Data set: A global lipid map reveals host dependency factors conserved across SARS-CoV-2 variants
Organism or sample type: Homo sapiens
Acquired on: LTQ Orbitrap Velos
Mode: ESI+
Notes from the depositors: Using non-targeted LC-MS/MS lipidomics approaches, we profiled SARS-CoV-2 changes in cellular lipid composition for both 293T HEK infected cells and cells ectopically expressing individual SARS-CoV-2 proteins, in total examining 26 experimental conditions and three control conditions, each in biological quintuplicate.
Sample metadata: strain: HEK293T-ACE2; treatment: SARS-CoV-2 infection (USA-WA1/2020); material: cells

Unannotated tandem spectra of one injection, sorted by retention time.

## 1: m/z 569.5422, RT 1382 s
* 134.9938 -> 7
* 137.0237 -> 4
* 207.1848 -> 5
* 225.1170 -> 55
* 253.2448 -> 21
* 270.2799 -> 10
* 271.2203 -> 100
* 299.2976 -> 11
* 327.2660 -> 19
* 495.5191 -> 8

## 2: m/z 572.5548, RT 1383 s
* 135.0611 -> 15
* 225.1936 -> 48
* 226.1806 -> 42
* 254.2938 -> 22
* 255.3091 -> 28
* 272.2744 -> 80
* 273.2885 -> 100
* 274.2856 -> 30
* 300.2350 -> 12
* 329.3019 -> 16

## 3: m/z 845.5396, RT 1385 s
* 184.1096 -> 45
* 585.4871 -> 14
* 660.6522 -> 100
* 769.6342 -> 25
* 785.6212 -> 34
* 786.6773 -> 56
* 787.6499 -> 36
* 788.7291 -> 19
* 801.7483 -> 16
* 827.7441 -> 24

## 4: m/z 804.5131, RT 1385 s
* 184.0740 -> 100
* 185.0777 -> 19
* 186.0784 -> 6
* 385.2750 -> 12

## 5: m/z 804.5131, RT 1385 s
* 184.0021 -> 25
* 185.0391 -> 6
* 385.2322 -> 33
* 420.3009 -> 100
* 760.5219 -> 13
* 761.5214 -> 5
* 786.4991 -> 16
* 787.4447 -> 6

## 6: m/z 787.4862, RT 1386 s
* 557.3470 -> 6
* 661.4536 -> 10
* 683.3594 -> 73
* 684.0648 -> 100
* 709.4789 -> 36

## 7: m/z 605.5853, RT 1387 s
* 299.2759 -> 43
* 300.2564 -> 34
* 346.3043 -> 38
* 347.3178 -> 33
* 480.2438 -> 5
* 570.5942 -> 7
* 571.5515 -> 84
* 588.6684 -> 20
* 589.5917 -> 100

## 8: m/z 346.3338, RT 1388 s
* 93.0464 -> 6
* 95.0337 -> 14
* 116.1576 -> 5
* 121.1011 -> 17
* 135.1061 -> 26
* 149.0634 -> 14
* 254.3012 -> 53
* 271.2849 -> 14
* 272.2840 -> 100
* 290.1314 -> 9

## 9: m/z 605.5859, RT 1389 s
* 265.1162 -> 10
* 299.2462 -> 73
* 346.4066 -> 60
* 479.4235 -> 7
* 569.6092 -> 4
* 570.5893 -> 100
* 587.9013 -> 11
* 588.6091 -> 77

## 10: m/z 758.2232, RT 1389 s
* 149.0454 -> 53
* 221.0852 -> 28
* 225.0438 -> 30
* 239.0959 -> 28
* 281.0521 -> 43
* 299.0628 -> 100
* 341.0189 -> 28
* 355.0712 -> 43
* 359.0298 -> 74
* 415.0383 -> 53

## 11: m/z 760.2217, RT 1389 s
* 149.0454 -> 68
* 184.0740 -> 43
* 221.0852 -> 40
* 281.0521 -> 40
* 299.0630 -> 100
* 300.0634 -> 39
* 301.0607 -> 55
* 359.0298 -> 64
* 361.0278 -> 54
* 417.0362 -> 41

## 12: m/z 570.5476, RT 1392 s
* 135.0490 -> 10
* 225.1512 -> 58
* 254.2657 -> 27
* 271.3151 -> 8
* 272.2708 -> 100
* 299.2482 -> 29
* 328.3345 -> 14
* 496.5584 -> 6
* 551.6262 -> 33
* 552.6068 -> 54

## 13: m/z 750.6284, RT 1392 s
* 184.0740 -> 100
* 185.0776 -> 25
* 186.0784 -> 11

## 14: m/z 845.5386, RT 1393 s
* 268.1551 -> 51
* 660.6837 -> 82
* 703.6100 -> 72
* 747.7425 -> 48
* 761.8181 -> 42
* 785.7515 -> 100
* 786.6942 -> 74
* 787.7121 -> 39
* 788.7011 -> 51
* 826.6696 -> 39

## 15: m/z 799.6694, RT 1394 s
* 184.0252 -> 100
* 658.6133 -> 16
* 781.6201 -> 21

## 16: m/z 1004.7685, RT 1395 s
* 282.3335 -> 100
* 308.2875 -> 95
* 578.4728 -> 50
* 579.3627 -> 99
* 625.7371 -> 53
* 697.4994 -> 56
* 833.5807 -> 65
* 906.9051 -> 58
* 984.8110 -> 55
* 986.6068 -> 98

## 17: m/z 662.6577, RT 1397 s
* 308.2794 -> 27
* 310.2468 -> 31
* 313.2333 -> 5
* 336.3047 -> 9
* 338.3330 -> 9
* 353.3329 -> 100
* 355.3320 -> 98
* 645.5381 -> 24
* 662.6613 -> 13

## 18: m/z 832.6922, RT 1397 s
* 309.2293 -> 53
* 310.3117 -> 43
* 311.2846 -> 79
* 312.3862 -> 35
* 355.0600 -> 100
* 390.2659 -> 28
* 492.3920 -> 23
* 691.6151 -> 36
* 773.3279 -> 22
* 814.6208 -> 25

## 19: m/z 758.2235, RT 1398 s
* 149.0455 -> 55
* 221.0853 -> 34
* 225.0439 -> 33
* 239.0961 -> 28
* 281.0522 -> 43
* 299.0630 -> 100
* 341.0190 -> 29
* 355.0714 -> 47
* 359.0299 -> 80
* 415.0383 -> 55

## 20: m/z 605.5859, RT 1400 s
* 247.2285 -> 33
* 265.2613 -> 100
* 267.2555 -> 43
* 295.3254 -> 28
* 299.3325 -> 29
* 309.3249 -> 27
* 321.3672 -> 30
* 479.3703 -> 33
* 570.5372 -> 67
* 587.6449 -> 38

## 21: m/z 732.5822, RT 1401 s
* 339.2601 -> 18
* 340.2809 -> 27
* 341.2672 -> 17
* 392.2731 -> 64
* 393.3005 -> 100
* 394.2849 -> 63
* 591.5637 -> 7
* 714.5629 -> 31

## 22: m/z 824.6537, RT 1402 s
* 183.9862 -> 100
* 683.6104 -> 65
* 764.7392 -> 8
* 765.6959 -> 9

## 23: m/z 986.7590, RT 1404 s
* 282.2826 -> 23
* 515.4985 -> 13
* 528.5122 -> 17
* 607.4628 -> 40
* 687.4897 -> 12
* 705.3410 -> 100
* 733.5339 -> 32
* 888.8271 -> 89
* 968.7745 -> 15
* 986.7731 -> 48

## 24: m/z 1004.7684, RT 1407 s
* 280.3323 -> 7
* 578.4483 -> 7
* 604.6918 -> 57
* 620.2334 -> 6
* 622.6747 -> 11
* 721.3637 -> 7
* 722.5795 -> 9
* 928.7198 -> 100
* 946.5756 -> 31
* 986.7338 -> 7

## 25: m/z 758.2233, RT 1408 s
* 149.0454 -> 53
* 221.0853 -> 31
* 225.0438 -> 31
* 239.0959 -> 29
* 281.0521 -> 44
* 299.0628 -> 100
* 341.0190 -> 32
* 355.0713 -> 45
* 359.0298 -> 80
* 415.0381 -> 55

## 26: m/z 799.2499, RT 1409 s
* 183.9774 -> 100
* 309.2790 -> 10
* 323.3730 -> 7
* 335.3665 -> 10
* 657.5459 -> 36
* 658.6215 -> 30
* 695.4279 -> 6
* 739.7579 -> 10
* 781.6911 -> 12

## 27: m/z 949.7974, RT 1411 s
* 551.4017 -> 18
* 578.2805 -> 19
* 591.8271 -> 41
* 597.5118 -> 20
* 710.1706 -> 33
* 855.7985 -> 100
* 856.4754 -> 13
* 872.5538 -> 30
* 931.8568 -> 20
* 932.6357 -> 24

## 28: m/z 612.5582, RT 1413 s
* 131.0852 -> 49
* 184.0722 -> 61
* 264.2689 -> 48
* 301.0607 -> 43
* 313.2718 -> 53
* 330.0573 -> 29
* 339.2908 -> 50
* 355.0707 -> 72
* 356.0710 -> 57
* 357.0667 -> 100

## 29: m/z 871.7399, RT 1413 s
* 184.1366 -> 72
* 593.6569 -> 73
* 688.5448 -> 49
* 745.6901 -> 53
* 784.8680 -> 100
* 795.5975 -> 55
* 818.6630 -> 55
* 825.5456 -> 64
* 842.7352 -> 95
* 854.4445 -> 86

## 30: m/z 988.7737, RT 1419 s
* 308.2053 -> 87
* 397.1945 -> 18
* 530.6176 -> 19
* 583.5502 -> 65
* 591.5688 -> 78
* 592.6250 -> 100
* 681.5132 -> 63
* 735.5365 -> 17
* 890.8859 -> 68
* 970.7637 -> 19
